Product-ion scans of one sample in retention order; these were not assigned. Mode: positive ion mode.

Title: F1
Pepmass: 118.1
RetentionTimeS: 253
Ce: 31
mz: [72.1]
abundance: [100]

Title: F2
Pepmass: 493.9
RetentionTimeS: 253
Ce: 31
mz: [221.2, 251.8, 273.5, 305.7, 320.5, 335.2, 476.3, 482.3, 483.5]
abundance: [3, 2, 2, 2, 2, 3, 2, 100, 2]

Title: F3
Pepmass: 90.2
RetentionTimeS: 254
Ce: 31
mz: [58.2, 61.0, 61.9, 72.1, 73.1, 90.3]
abundance: [4, 10, 74, 100, 4, 4]

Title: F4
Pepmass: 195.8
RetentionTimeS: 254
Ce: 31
mz: [89.1, 134.1, 135.2, 137.1, 139.2, 149.1, 150.1, 151.1, 153.1, 154.1, 163.0, 164.0, 167.0, 168.1, 177.1, 178.1, 179.1]
abundance: [2, 5, 4, 3, 2, 4, 2, 9, 2, 3, 14, 100, 3, 2, 9, 10, 5]

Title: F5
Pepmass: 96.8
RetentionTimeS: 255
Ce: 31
mz: [55.2, 67.1, 69.1, 79.1, 88.2]
abundance: [81, 8, 100, 82, 2]

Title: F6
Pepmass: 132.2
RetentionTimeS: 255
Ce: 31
mz: [86.1]
abundance: [100]

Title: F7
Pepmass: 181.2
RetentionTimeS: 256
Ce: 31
mz: [81.2, 93.2, 95.2, 107.1, 109.2, 119.2, 121.2, 123.1, 125.2, 132.2, 133.2, 134.2, 135.1, 136.2, 137.1, 139.1, 145.2, 149.0, 153.2, 162.2, 163.1, 164.2]
abundance: [4, 2, 11, 14, 3, 2, 9, 8, 4, 3, 49, 84, 100, 5, 4, 12, 13, 42, 5, 5, 78, 5]

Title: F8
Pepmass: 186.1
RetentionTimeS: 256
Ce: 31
mz: [83.1, 110.1, 111.1, 114.1, 123.1, 125.1, 126.1, 129.1, 138.1, 139.1, 140.1, 141.1, 142.2, 143.1, 149.1, 150.5, 151.2, 153.0, 154.0, 155.0, 157.1, 158.1, 159.2, 166.1, 167.1, 168.3, 169.0, 170.1]
abundance: [3, 83, 7, 3, 18, 3, 10, 3, 5, 18, 13, 7, 5, 7, 13, 6, 7, 16, 13, 5, 22, 7, 3, 3, 100, 57, 71, 9]

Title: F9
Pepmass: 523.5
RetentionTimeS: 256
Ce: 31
mz: [221.1, 229.6, 243.1, 251.7, 273.5, 291.4, 295.5, 305.9, 320.7, 335.2, 349.8, 364.4, 482.2, 488.2, 497.1, 502.8, 511.7]
abundance: [3, 3, 2, 5, 4, 3, 2, 4, 3, 4, 3, 4, 2, 3, 2, 3, 100]

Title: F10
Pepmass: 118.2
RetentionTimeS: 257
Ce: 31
mz: [72.1]
abundance: [100]

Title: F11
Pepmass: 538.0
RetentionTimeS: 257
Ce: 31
mz: [177.1, 221.1, 229.7, 243.1, 251.6, 265.1, 273.6, 285.6, 291.3, 295.5, 300.2, 305.8, 314.8, 317.5, 320.5, 335.2, 344.0, 349.8, 364.5, 379.0, 393.9, 496.9, 502.8, 511.6, 517.3, 520.1, 526.4]
abundance: [2, 5, 5, 3, 7, 3, 5, 2, 4, 3, 3, 5, 3, 2, 5, 6, 2, 5, 5, 3, 2, 3, 4, 3, 5, 4, 100]

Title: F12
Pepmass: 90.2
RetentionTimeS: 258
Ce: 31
mz: [57.1, 58.1, 60.2, 61.2, 62.1, 72.0, 73.2]
abundance: [3, 4, 3, 19, 59, 100, 3]

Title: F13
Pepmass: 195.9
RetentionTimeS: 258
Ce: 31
mz: [134.1, 135.1, 150.2, 151.1, 154.1, 163.9, 167.1, 177.1, 178.1, 179.0]
abundance: [2, 2, 2, 5, 2, 100, 2, 6, 7, 4]

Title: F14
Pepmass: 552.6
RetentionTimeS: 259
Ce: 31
mz: [199.2, 207.6, 221.2, 229.6, 243.1, 251.5, 265.0, 273.6, 285.5, 291.0, 295.5, 300.3, 305.8, 314.8, 317.6, 320.5, 335.0, 349.9, 353.1, 364.6, 379.1, 393.7, 511.4, 517.4, 526.4, 531.9, 534.5, 541.0]
abundance: [3, 2, 6, 4, 3, 6, 4, 8, 3, 5, 4, 3, 6, 3, 3, 6, 8, 6, 2, 4, 4, 2, 4, 6, 2, 5, 2, 100]

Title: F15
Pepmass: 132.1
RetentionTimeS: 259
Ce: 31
mz: [86.1]
abundance: [100]

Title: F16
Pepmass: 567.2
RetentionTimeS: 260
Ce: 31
mz: [199.3, 221.0, 229.5, 243.1, 251.8, 265.0, 273.6, 285.5, 291.2, 295.4, 300.2, 305.8, 314.9, 317.4, 320.5, 329.4, 335.2, 349.9, 358.8, 364.5, 379.2, 393.8, 526.3, 532.1, 540.8, 546.6, 549.4, 555.7]
abundance: [4, 7, 7, 5, 7, 4, 10, 5, 4, 6, 6, 8, 3, 4, 10, 4, 7, 7, 3, 8, 3, 3, 4, 6, 4, 7, 3, 100]

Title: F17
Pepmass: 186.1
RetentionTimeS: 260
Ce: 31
mz: [83.1, 95.1, 97.1, 99.2, 110.1, 111.1, 123.2, 125.2, 126.1, 127.2, 131.2, 139.1, 140.1, 141.1, 142.3, 143.1, 149.1, 151.0, 153.1, 154.1, 155.1, 157.0, 158.1, 159.1, 167.0, 168.2, 169.0, 170.0]
abundance: [3, 6, 4, 4, 76, 8, 17, 6, 9, 4, 3, 23, 13, 8, 5, 9, 13, 11, 15, 11, 5, 23, 5, 8, 100, 53, 97, 11]

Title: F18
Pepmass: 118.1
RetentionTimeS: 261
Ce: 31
mz: [72.1]
abundance: [100]

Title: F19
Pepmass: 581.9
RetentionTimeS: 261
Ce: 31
mz: [177.2, 207.5, 221.1, 229.5, 243.0, 251.6, 265.1, 273.7, 276.6, 291.1, 295.5, 300.0, 305.8, 309.1, 317.5, 320.6, 329.3, 335.2, 339.5, 349.8, 364.4, 379.2, 541.0, 546.8, 555.5, 561.5, 564.1, 570.4]
abundance: [4, 3, 9, 9, 6, 7, 5, 12, 4, 7, 7, 5, 11, 4, 8, 8, 4, 8, 4, 9, 6, 5, 6, 12, 4, 17, 3, 100]

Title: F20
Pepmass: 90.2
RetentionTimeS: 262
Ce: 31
mz: [58.1, 61.4, 62.0, 72.1, 73.2, 90.1]
abundance: [4, 35, 59, 100, 6, 2]

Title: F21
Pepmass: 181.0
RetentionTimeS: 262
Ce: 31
mz: [133.1, 134.1, 135.1, 149.0, 152.2, 161.0, 162.0, 163.1]
abundance: [64, 100, 23, 30, 2, 2, 4, 11]

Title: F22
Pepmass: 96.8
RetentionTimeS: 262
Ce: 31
mz: [55.1, 67.2, 68.1, 69.2, 79.1]
abundance: [73, 14, 10, 100, 76]

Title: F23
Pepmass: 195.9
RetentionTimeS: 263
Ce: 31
mz: [89.2, 133.2, 134.2, 135.1, 137.1, 149.1, 150.1, 151.0, 153.0, 154.1, 163.3, 164.0, 167.1, 168.1, 177.2, 178.1, 179.1]
abundance: [2, 2, 3, 3, 2, 4, 2, 9, 3, 5, 19, 100, 3, 3, 12, 10, 5]

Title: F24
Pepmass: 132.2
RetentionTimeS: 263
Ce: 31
mz: [86.1]
abundance: [100]

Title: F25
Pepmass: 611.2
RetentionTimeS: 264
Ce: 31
mz: [199.2, 221.1, 229.5, 243.0, 251.5, 265.1, 270.9, 273.5, 276.7, 285.4, 291.1, 295.5, 300.2, 305.8, 317.5, 320.4, 335.1, 349.9, 353.0, 355.1, 364.4, 379.2, 570.4, 576.0, 590.6, 591.2, 593.3, 599.7]
abundance: [10, 20, 13, 11, 17, 14, 8, 18, 7, 11, 8, 13, 10, 11, 11, 16, 12, 16, 6, 15, 13, 7, 11, 20, 11, 12, 9, 100]

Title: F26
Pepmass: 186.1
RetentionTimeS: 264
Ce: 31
mz: [107.2, 109.1, 110.2, 111.1, 123.2, 125.1, 126.1, 129.0, 138.2, 139.1, 140.1, 141.1, 142.1, 143.0, 144.1, 149.1, 150.5, 151.2, 153.1, 154.0, 155.1, 157.0, 158.2, 159.2, 167.1, 168.2, 169.0, 170.0]
abundance: [3, 4, 69, 7, 15, 7, 11, 3, 4, 16, 12, 8, 4, 8, 5, 10, 5, 9, 14, 11, 3, 19, 24, 4, 100, 35, 83, 10]

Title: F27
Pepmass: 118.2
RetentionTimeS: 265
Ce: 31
mz: [72.1]
abundance: [100]

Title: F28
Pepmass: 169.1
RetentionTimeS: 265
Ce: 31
mz: [107.2, 109.2, 123.2, 125.1, 136.1, 137.0, 141.2, 150.1, 151.1, 152.2, 154.8]
abundance: [4, 3, 11, 2, 5, 76, 20, 86, 100, 4, 3]

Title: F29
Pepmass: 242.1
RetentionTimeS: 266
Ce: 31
mz: [225.1]
abundance: [100]

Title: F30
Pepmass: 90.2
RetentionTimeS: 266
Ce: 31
mz: [57.1, 60.3, 61.4, 62.2, 72.0, 73.1]
abundance: [4, 5, 34, 35, 100, 5]

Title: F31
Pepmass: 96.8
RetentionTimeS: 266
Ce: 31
mz: [55.1, 67.2, 69.1, 79.1, 97.0]
abundance: [90, 7, 100, 73, 2]

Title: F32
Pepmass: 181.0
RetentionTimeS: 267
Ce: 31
mz: [132.2, 133.1, 134.2, 135.1, 149.0, 152.1, 161.0, 162.1, 163.1]
abundance: [3, 61, 100, 21, 34, 2, 2, 5, 9]

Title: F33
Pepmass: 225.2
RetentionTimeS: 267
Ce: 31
mz: [119.1, 133.2, 134.1, 161.1, 162.2, 165.1, 174.1, 175.2, 177.1, 179.1, 189.1, 192.0, 207.1, 208.1]
abundance: [7, 100, 9, 44, 4, 10, 21, 2, 3, 3, 6, 4, 55, 7]

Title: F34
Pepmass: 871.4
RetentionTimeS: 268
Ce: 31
mz: [631.4, 758.6, 787.4, 788.3, 789.2, 806.6, 809.0, 815.2, 816.5, 819.8, 820.9, 825.4, 826.3, 827.4, 828.4, 829.4, 830.7, 831.7, 832.8, 837.0, 841.0, 847.4, 850.0, 853.0, 853.7, 855.2, 857.5, 860.9]
abundance: [4, 14, 4, 34, 15, 4, 5, 4, 11, 5, 4, 8, 100, 17, 8, 4, 5, 5, 9, 7, 4, 4, 4, 4, 10, 10, 9, 8]

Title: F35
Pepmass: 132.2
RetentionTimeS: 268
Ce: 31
mz: [86.2]
abundance: [100]

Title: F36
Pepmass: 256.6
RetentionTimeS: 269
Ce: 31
mz: [130.2, 135.1, 183.1, 193.2, 194.1, 195.2, 196.2, 197.2, 198.6, 199.2, 210.2, 211.1, 212.0, 212.9, 215.1, 220.3, 221.2, 224.0, 225.0, 226.0, 227.0, 228.1, 229.1, 238.1, 239.1, 241.3, 242.3, 242.9]
abundance: [6, 6, 9, 12, 7, 7, 13, 10, 9, 9, 30, 39, 14, 30, 8, 7, 17, 38, 53, 11, 35, 25, 20, 87, 100, 10, 12, 13]

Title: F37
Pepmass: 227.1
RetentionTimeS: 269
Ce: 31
mz: [119.1, 120.2, 133.2, 134.2, 135.2, 161.1, 162.2, 163.2, 165.1, 166.1, 167.1, 174.1, 175.1, 180.1, 181.1, 190.1, 191.1, 193.1, 195.1, 207.2, 208.1, 209.1, 210.2]
abundance: [6, 6, 76, 100, 5, 28, 47, 4, 4, 10, 5, 11, 24, 5, 3, 7, 4, 3, 14, 2, 65, 78, 6]

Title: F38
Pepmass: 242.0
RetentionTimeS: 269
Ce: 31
mz: [225.1]
abundance: [100]

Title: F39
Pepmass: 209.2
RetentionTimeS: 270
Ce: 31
mz: [133.3, 134.1, 135.1]
abundance: [13, 100, 26]

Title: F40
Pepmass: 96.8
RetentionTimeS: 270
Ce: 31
mz: [55.1, 69.2, 79.1, 80.9, 97.2]
abundance: [100, 61, 52, 3, 9]

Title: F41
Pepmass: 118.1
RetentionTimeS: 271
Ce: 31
mz: [72.1]
abundance: [100]

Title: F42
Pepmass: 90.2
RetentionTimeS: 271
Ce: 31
mz: [58.2, 61.2, 62.0, 72.0, 73.2]
abundance: [4, 26, 53, 100, 5]

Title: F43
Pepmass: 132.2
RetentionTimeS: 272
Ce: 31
mz: [86.2]
abundance: [100]

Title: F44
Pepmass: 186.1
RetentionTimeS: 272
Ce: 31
mz: [110.1, 111.1, 121.2, 123.1, 125.1, 126.1, 127.1, 129.0, 138.3, 139.2, 140.1, 141.1, 142.2, 143.1, 144.0, 149.2, 150.3, 151.1, 153.1, 154.1, 155.1, 157.1, 158.2, 159.2, 167.1, 168.1, 169.0, 170.1]
abundance: [92, 7, 3, 14, 7, 9, 4, 3, 4, 16, 12, 9, 4, 7, 3, 13, 3, 9, 17, 12, 5, 22, 7, 4, 100, 35, 71, 7]

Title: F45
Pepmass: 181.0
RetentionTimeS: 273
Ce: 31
mz: [132.3, 133.2, 134.1, 135.1, 149.0, 161.0, 162.1, 163.1]
abundance: [4, 60, 100, 21, 22, 2, 4, 7]

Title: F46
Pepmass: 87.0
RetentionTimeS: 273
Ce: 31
mz: [55.1, 69.1]
abundance: [5, 100]

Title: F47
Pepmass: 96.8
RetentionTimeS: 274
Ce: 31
mz: [55.1, 67.4, 69.1, 79.1, 97.2]
abundance: [100, 6, 98, 66, 5]

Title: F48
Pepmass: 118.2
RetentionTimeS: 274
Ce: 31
mz: [72.2]
abundance: [100]

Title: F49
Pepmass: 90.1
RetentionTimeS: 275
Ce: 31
mz: [57.3, 58.3, 60.2, 61.1, 61.9, 72.1]
abundance: [3, 3, 2, 12, 43, 100]

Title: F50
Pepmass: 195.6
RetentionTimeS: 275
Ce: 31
mz: [89.2, 97.1, 105.1, 107.1, 109.2, 121.1, 133.2, 134.1, 135.2, 136.3, 137.2, 138.4, 149.1, 150.4, 151.1, 152.1, 153.1, 154.2, 159.1, 163.0, 163.9, 165.0, 166.2, 167.2, 168.1, 177.1, 178.1, 179.1]
abundance: [6, 2, 5, 3, 3, 3, 7, 2, 7, 2, 7, 3, 13, 10, 52, 7, 4, 10, 3, 49, 100, 5, 3, 11, 5, 32, 24, 4]

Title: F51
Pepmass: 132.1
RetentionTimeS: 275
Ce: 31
mz: [86.1]
abundance: [100]

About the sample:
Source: Rattus norvegicus
Mass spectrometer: Thermo Q Exactive Orbitrap
This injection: material: brain tissue; method: positive mode, reversed phase C18-PFP; chromatography: Reversed phase; ACE Excel 2 C18-PFP (100 x 2.1mm, 2um)
Project: Cocaine administration and withdrawal
